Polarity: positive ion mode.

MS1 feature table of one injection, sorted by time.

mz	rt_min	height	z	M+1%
107.956	19.03	1.5e1	-	-
116.952	19.03	7.0e0	-	-
146.939	19.04	2.7e1	-	-
105.964	19.04	6.1e0	-	-
149.041	19.05	7.1e0	-	-
235.872	19.06	6.1e0	-	-
259.881	19.06	5.1e0	-	-
105.931	19.07	4.1e0	-	-
253.849	19.08	4.1e0	-	-
101.967	19.09	1.1e1	-	-
140.994	19.09	6.1e0	-	-
114.970	19.09	1.3e1	-	-
303.900	19.10	1.0e1	-	-
115.970	19.10	5.1e0	-	-
163.939	19.11	1.6e1	-	-
111.974	19.12	5.1e0	-	-
105.931	19.13	4.1e0	-	-
111.032	19.14	3.0e0	-	-
115.944	19.15	3.0e0	-	-
154.967	19.15	1.6e1	-	-
114.968	19.17	8.1e0	-	-
291.860	19.17	7.1e0	-	-
183.964	19.18	3.2e0	-	-
135.944	19.19	2.6e1	-	-
146.942	19.19	2.4e1	-	-
100.933	19.19	1.0e1	-	-
140.997	19.19	6.8e0	-	-
118.946	19.20	3.8e1	-	-
139.966	19.20	1.7e1	-	-
149.940	19.20	4.1e0	-	-
186.962	19.21	2.7e1	-	-
114.072	19.21	4.1e0	-	-
101.959	19.21	3.0e0	-	-
128.956	19.22	4.1e1	-	-
184.983	19.22	6.1e0	-	-
139.021	19.22	4.1e0	-	-
130.968	19.23	4.4e1	-	-
116.953	19.23	4.1e0	-	-
275.871	19.23	3.0e0	-	-
118.944	19.24	3.7e1	-	-
186.958	19.26	3.2e1	-	-
143.960	19.26	3.0e1	-	-
107.955	19.26	1.9e1	-	-
154.972	19.26	6.1e0	-	-
112.962	19.26	5.1e0	-	-
163.941	19.30	1.5e1	-	-
100.937	19.30	1.1e1	-	-
118.947	19.31	4.3e1	-	-
182.961	19.31	7.1e0	-	-
144.941	19.31	6.1e0	-	-
291.841	19.32	3.0e0	-	-
143.964	19.33	3.1e1	-	-
142.965	19.33	1.8e1	-	-
258.884	19.33	1.5e1	-	-
117.937	19.35	4.1e1	-	-
130.007	19.35	7.1e0	-	-
186.962	19.36	4.1e1	-	-
112.974	19.36	3.0e0	-	-
145.936	19.37	4.1e1	-	-
107.956	19.37	1.3e1	-	-
258.876	19.37	1.3e1	-	-
195.923	19.37	7.9e0	-	-
115.983	19.37	4.1e0	-	-
186.958	19.38	3.6e1	-	-
135.949	19.38	2.9e1	-	-
139.968	19.38	2.0e1	-	-
156.975	19.38	8.1e0	-	-
101.937	19.38	5.1e0	-	-
145.932	19.40	4.4e1	-	-
125.963	19.41	5.1e0	-	-
259.858	19.42	5.1e0	-	-
106.994	19.42	5.1e0	-	-
135.946	19.46	3.2e1	-	-
111.030	19.46	6.1e0	-	-
